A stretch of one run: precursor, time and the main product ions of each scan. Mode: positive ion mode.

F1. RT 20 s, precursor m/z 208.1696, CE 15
148.079 / 6.5
162.091 / 16.6
163.102 / 6.3
176.108 / 21.5
177.115 / 18.9
178.122 / 48.6
192.139 / 100.0
193.145 / 59.2
194.155 / 6.3
208.170 / 96.5

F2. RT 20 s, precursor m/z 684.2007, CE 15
147.066 / 18.4
207.032 / 44.8
221.084 / 39.4
266.999 / 32.4
281.049 / 32.1
341.017 / 100.0
342.018 / 37.2
355.065 / 23.0
355.073 / 28.3
429.088 / 49.8

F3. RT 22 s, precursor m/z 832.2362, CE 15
147.066 / 15.5
207.031 / 13.6
221.085 / 45.9
266.999 / 30.8
281.051 / 80.9
282.054 / 15.6
326.964 / 11.5
341.019 / 27.8
355.070 / 100.0
356.069 / 32.5

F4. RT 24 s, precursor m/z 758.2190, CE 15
147.066 / 21.4
207.033 / 20.3
221.084 / 37.7
281.050 / 100.0
282.053 / 15.4
283.048 / 17.6
326.964 / 17.1
341.017 / 41.0
342.019 / 15.1
415.033 / 14.2

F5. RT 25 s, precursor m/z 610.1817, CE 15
147.065 / 25.3
221.082 / 34.9
221.088 / 27.7
266.999 / 83.3
267.999 / 20.8
281.050 / 70.7
282.050 / 19.8
355.069 / 100.0
356.068 / 40.2
400.986 / 29.3

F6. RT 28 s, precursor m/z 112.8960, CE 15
110.507 / 100.0

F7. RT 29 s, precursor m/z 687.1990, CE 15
112.896 / 26.5
207.033 / 44.3
209.025 / 25.7
221.086 / 58.8
222.088 / 38.7
341.015 / 45.7
342.017 / 71.6
343.013 / 100.0
431.083 / 83.8
432.084 / 35.4

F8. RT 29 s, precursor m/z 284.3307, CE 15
120.032 / 5.7
133.071 / 4.3
154.155 / 3.2
182.100 / 3.0
204.177 / 3.6
208.979 / 5.1
239.967 / 3.8
266.997 / 3.4
268.302 / 4.2
284.330 / 100.0

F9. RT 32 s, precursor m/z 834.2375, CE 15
207.034 / 27.7
221.083 / 44.8
267.001 / 31.8
281.051 / 85.5
282.054 / 35.7
341.019 / 46.1
355.069 / 100.0
356.072 / 57.3
357.067 / 63.8
834.234 / 36.1

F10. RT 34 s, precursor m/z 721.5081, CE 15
430.748 / 100.0
443.885 / 68.5
497.874 / 81.5
511.029 / 64.8
525.843 / 96.2
582.376 / 72.2
652.880 / 70.4
663.145 / 63.0
714.952 / 63.0
721.500 / 97.7

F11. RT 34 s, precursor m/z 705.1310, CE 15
176.877 / 13.2
211.809 / 27.0
219.208 / 16.7
227.125 / 20.0
313.142 / 19.7
427.741 / 13.5
437.445 / 25.6
518.326 / 12.9
663.329 / 18.2
705.128 / 100.0

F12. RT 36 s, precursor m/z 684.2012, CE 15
147.066 / 30.1
207.032 / 44.0
221.085 / 52.8
266.999 / 38.1
281.050 / 30.3
341.018 / 100.0
342.019 / 32.0
355.071 / 34.8
429.089 / 44.7
430.088 / 20.4

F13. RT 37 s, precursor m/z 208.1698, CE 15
162.093 / 10.5
163.098 / 9.2
165.114 / 9.8
176.107 / 23.0
178.120 / 26.2
178.126 / 16.5
192.138 / 71.8
193.145 / 63.0
193.152 / 8.5
208.170 / 100.0

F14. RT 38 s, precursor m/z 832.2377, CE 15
147.066 / 32.9
207.034 / 23.1
221.084 / 81.9
266.999 / 65.0
281.050 / 100.0
341.018 / 31.0
355.066 / 88.4
355.074 / 75.2
356.070 / 50.4
357.065 / 28.0

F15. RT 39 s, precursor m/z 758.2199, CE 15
147.064 / 15.2
207.033 / 16.6
221.084 / 30.3
266.997 / 15.6
281.050 / 100.0
282.051 / 25.9
326.965 / 17.3
341.017 / 44.2
355.070 / 14.1
415.037 / 20.3

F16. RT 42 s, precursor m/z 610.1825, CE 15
221.084 / 37.5
266.999 / 86.8
267.999 / 18.9
281.046 / 13.9
281.054 / 18.5
282.051 / 17.0
355.069 / 100.0
356.072 / 26.3
357.065 / 16.1
400.981 / 19.9

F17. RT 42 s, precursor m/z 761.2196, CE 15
221.085 / 58.1
267.005 / 48.2
281.047 / 85.3
281.054 / 65.3
282.048 / 44.2
282.054 / 43.1
283.050 / 100.0
342.017 / 41.9
343.016 / 75.9
761.212 / 40.5

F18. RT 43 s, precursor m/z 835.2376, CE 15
147.066 / 33.4
221.084 / 89.2
222.086 / 32.7
267.002 / 28.4
281.052 / 100.0
355.068 / 98.9
356.070 / 95.8
357.066 / 33.3
357.073 / 30.0
358.069 / 54.3

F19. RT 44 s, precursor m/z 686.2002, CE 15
147.066 / 39.8
207.033 / 47.1
221.085 / 50.9
266.999 / 47.1
341.017 / 100.0
342.014 / 62.3
343.015 / 44.1
357.066 / 32.3
430.086 / 56.2
431.085 / 42.6

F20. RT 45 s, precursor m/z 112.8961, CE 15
100.224 / 31.7
108.298 / 100.0

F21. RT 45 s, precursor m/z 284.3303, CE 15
105.071 / 4.9
172.091 / 3.1
180.101 / 4.6
183.930 / 3.3
185.105 / 4.9
198.134 / 4.5
223.939 / 3.1
250.969 / 6.6
266.290 / 3.4
284.333 / 100.0

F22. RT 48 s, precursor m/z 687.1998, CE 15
221.087 / 45.4
223.080 / 36.9
281.050 / 28.8
283.051 / 28.8
341.017 / 93.6
342.015 / 100.0
343.015 / 71.3
357.067 / 30.7
430.090 / 41.1
431.080 / 29.1

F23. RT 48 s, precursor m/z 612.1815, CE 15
221.086 / 63.1
266.999 / 100.0
268.001 / 49.5
268.995 / 73.8
281.049 / 81.9
282.051 / 27.8
355.072 / 64.8
356.070 / 76.8
357.067 / 73.0
358.064 / 35.0

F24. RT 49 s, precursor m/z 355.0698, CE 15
240.943 / 13.2
250.966 / 44.3
251.965 / 20.1
266.998 / 100.0
268.003 / 28.5
268.997 / 17.4
294.185 / 10.6
324.985 / 19.2
326.976 / 22.5
340.195 / 15.2

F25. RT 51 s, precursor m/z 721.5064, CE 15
112.897 / 100.0
139.915 / 77.8
160.900 / 83.4
184.076 / 100.0
197.873 / 72.3
236.884 / 75.0
259.287 / 80.6
302.744 / 80.6
398.684 / 83.4
519.285 / 83.4

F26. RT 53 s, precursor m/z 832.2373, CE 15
115.896 / 17.8
147.066 / 19.6
207.030 / 17.7
221.085 / 45.7
266.999 / 27.3
281.051 / 74.3
282.050 / 27.9
355.069 / 100.0
356.071 / 24.1
357.066 / 21.2

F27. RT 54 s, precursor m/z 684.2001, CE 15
147.067 / 30.5
207.032 / 25.2
221.084 / 32.9
266.998 / 18.7
281.050 / 21.8
341.018 / 100.0
342.019 / 26.4
343.016 / 23.0
355.069 / 24.4
429.089 / 45.4

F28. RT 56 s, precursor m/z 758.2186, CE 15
147.065 / 22.1
207.032 / 16.4
221.085 / 25.0
281.050 / 100.0
282.051 / 14.7
283.049 / 17.1
341.018 / 68.2
342.019 / 14.4
355.069 / 19.3
415.036 / 18.9

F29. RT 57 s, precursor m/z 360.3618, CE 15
102.956 / 23.7
107.106 / 31.4
182.978 / 5.3
202.126 / 5.3
204.089 / 5.5
249.807 / 5.5
268.300 / 79.9
269.294 / 5.5
269.303 / 12.8
360.361 / 100.0

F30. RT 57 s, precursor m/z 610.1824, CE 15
147.066 / 21.0
221.084 / 48.9
252.019 / 20.8
266.998 / 100.0
267.998 / 20.8
281.051 / 43.4
282.053 / 20.2
355.069 / 99.7
356.071 / 31.5
400.983 / 20.6

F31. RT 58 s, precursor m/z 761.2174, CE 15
221.087 / 26.3
281.050 / 100.0
282.050 / 61.9
283.048 / 56.5
283.056 / 22.0
341.019 / 59.3
342.020 / 44.5
343.014 / 54.2
662.692 / 21.9
761.218 / 21.6

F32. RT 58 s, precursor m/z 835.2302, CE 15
221.084 / 60.1
266.998 / 32.1
281.050 / 69.2
282.053 / 68.0
283.050 / 27.1
342.017 / 43.5
355.068 / 100.0
357.071 / 88.2
358.066 / 26.2
402.981 / 25.1

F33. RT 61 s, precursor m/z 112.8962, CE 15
100.283 / 28.8
100.423 / 23.5
100.741 / 100.0
101.706 / 41.2
101.857 / 32.4
102.744 / 42.7
106.181 / 28.0
109.793 / 58.8
110.145 / 55.9
110.809 / 28.0

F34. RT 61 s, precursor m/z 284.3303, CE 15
107.076 / 9.1
127.125 / 22.5
159.860 / 10.3
168.093 / 7.8
170.070 / 5.6
178.964 / 5.6
186.826 / 30.6
195.104 / 6.0
243.929 / 6.0
284.332 / 100.0

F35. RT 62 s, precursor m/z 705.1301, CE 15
105.034 / 10.8
114.895 / 20.5
212.967 / 9.4
283.258 / 10.0
327.077 / 24.3
344.821 / 10.0
467.432 / 9.7
596.791 / 13.5
705.120 / 63.3
705.135 / 100.0

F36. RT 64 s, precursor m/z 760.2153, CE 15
221.086 / 47.8
222.087 / 25.9
281.050 / 100.0
282.051 / 43.2
283.046 / 31.2
326.967 / 30.0
337.787 / 45.1
341.015 / 46.4
342.018 / 34.3
760.216 / 26.6

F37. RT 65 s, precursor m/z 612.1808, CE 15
221.085 / 79.1
222.088 / 42.5
266.996 / 44.2
267.003 / 53.0
267.998 / 37.7
281.051 / 38.9
283.048 / 34.5
355.067 / 100.0
356.072 / 50.1
357.067 / 89.3

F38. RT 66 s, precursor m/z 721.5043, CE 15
112.896 / 65.3
311.085 / 38.0
334.834 / 35.1
341.021 / 38.0
561.494 / 34.1
651.013 / 38.0
674.501 / 44.8
679.097 / 36.1
705.466 / 39.7
721.512 / 100.0

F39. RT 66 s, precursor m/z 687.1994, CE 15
147.066 / 51.1
221.083 / 46.9
283.048 / 52.9
341.020 / 78.1
342.016 / 98.7
343.012 / 100.0
344.015 / 43.8
357.067 / 40.3
429.084 / 33.1
431.086 / 34.7

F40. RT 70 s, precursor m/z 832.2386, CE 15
147.066 / 18.4
207.031 / 25.8
221.084 / 55.4
266.999 / 40.2
281.050 / 87.4
341.017 / 29.3
355.070 / 100.0
356.070 / 33.6
357.066 / 18.0
415.036 / 16.0

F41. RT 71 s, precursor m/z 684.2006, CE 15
147.065 / 21.8
207.034 / 16.4
221.084 / 34.9
266.998 / 30.4
281.051 / 19.7
341.017 / 100.0
343.016 / 22.7
355.069 / 38.1
429.088 / 40.5
430.091 / 18.9

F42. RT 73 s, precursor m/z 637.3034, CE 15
147.117 / 8.8
337.023 / 55.1
338.026 / 5.6
393.085 / 21.8
469.116 / 14.1
525.178 / 51.1
526.182 / 13.6
581.241 / 100.0
582.245 / 30.4
637.304 / 41.5

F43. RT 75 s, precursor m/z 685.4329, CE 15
147.066 / 4.3
207.032 / 6.2
221.085 / 6.4
281.050 / 6.1
341.017 / 23.9
342.016 / 10.5
355.069 / 6.7
429.088 / 8.7
430.084 / 4.2
685.434 / 100.0

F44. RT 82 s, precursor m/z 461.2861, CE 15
448.256 / 0.5
461.286 / 100.0

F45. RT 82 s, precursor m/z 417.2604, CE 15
105.068 / 0.9
119.086 / 6.6
120.089 / 5.1
159.117 / 0.6
417.260 / 100.0

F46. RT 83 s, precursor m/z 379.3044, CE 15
105.071 / 67.8
129.068 / 64.5
131.085 / 60.2
133.088 / 77.9
133.104 / 87.1
141.071 / 89.3
169.101 / 87.1
187.150 / 56.8
324.984 / 100.0
341.024 / 55.7

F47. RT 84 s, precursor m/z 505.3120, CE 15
505.312 / 100.0

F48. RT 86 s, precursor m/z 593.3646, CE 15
593.364 / 100.0

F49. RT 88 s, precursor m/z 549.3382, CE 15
549.338 / 100.0

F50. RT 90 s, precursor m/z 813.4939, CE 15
813.494 / 100.0

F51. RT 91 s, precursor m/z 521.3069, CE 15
521.307 / 100.0

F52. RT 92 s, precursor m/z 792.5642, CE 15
170.057 / 12.0
190.002 / 4.8
339.285 / 5.6
623.503 / 100.0
624.505 / 55.0
625.510 / 29.6
626.523 / 5.4
775.536 / 9.6
776.542 / 4.2
792.561 / 48.5

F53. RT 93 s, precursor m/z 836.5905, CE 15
117.094 / 5.3
133.088 / 14.4
177.114 / 8.2
351.215 / 7.7
357.069 / 6.6
405.164 / 5.8
464.169 / 7.4
819.559 / 22.9
820.552 / 8.1
836.590 / 100.0

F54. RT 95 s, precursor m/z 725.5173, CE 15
133.084 / 100.0
716.996 / 51.6
725.514 / 96.4

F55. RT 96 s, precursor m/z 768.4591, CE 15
133.086 / 1.9
195.002 / 2.2
405.158 / 5.4
599.501 / 0.8
732.433 / 1.6
733.422 / 1.3
761.018 / 0.9
761.521 / 1.0
761.545 / 0.6
768.462 / 100.0

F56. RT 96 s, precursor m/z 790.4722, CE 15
133.086 / 1.2
184.072 / 2.6
195.003 / 3.2
198.975 / 1.9
422.078 / 1.3
754.448 / 1.1
754.945 / 2.1
755.438 / 2.2
783.041 / 1.3
790.475 / 100.0

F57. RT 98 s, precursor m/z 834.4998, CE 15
124.999 / 1.8
184.073 / 20.6
185.077 / 1.6
221.083 / 1.5
356.069 / 1.5
623.498 / 1.3
798.473 / 3.0
798.972 / 2.5
799.479 / 1.7
834.500 / 100.0

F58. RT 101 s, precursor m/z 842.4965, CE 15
162.957 / 2.6
184.072 / 3.0
623.499 / 3.8
661.457 / 10.7
662.465 / 3.6
783.433 / 4.7
784.437 / 3.1
785.449 / 100.0
786.452 / 35.1
787.461 / 2.9

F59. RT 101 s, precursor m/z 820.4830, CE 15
125.000 / 9.4
184.073 / 100.0
185.076 / 8.1
761.438 / 7.7
761.451 / 12.3
762.453 / 8.7
763.455 / 4.2

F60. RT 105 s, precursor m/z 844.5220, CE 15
184.073 / 2.8
623.502 / 2.4
661.455 / 7.1
662.459 / 3.6
784.436 / 1.8
785.449 / 67.8
786.452 / 33.9
787.456 / 18.1
788.461 / 4.8
844.522 / 100.0

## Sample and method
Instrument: Waters SYNAPT G2-S
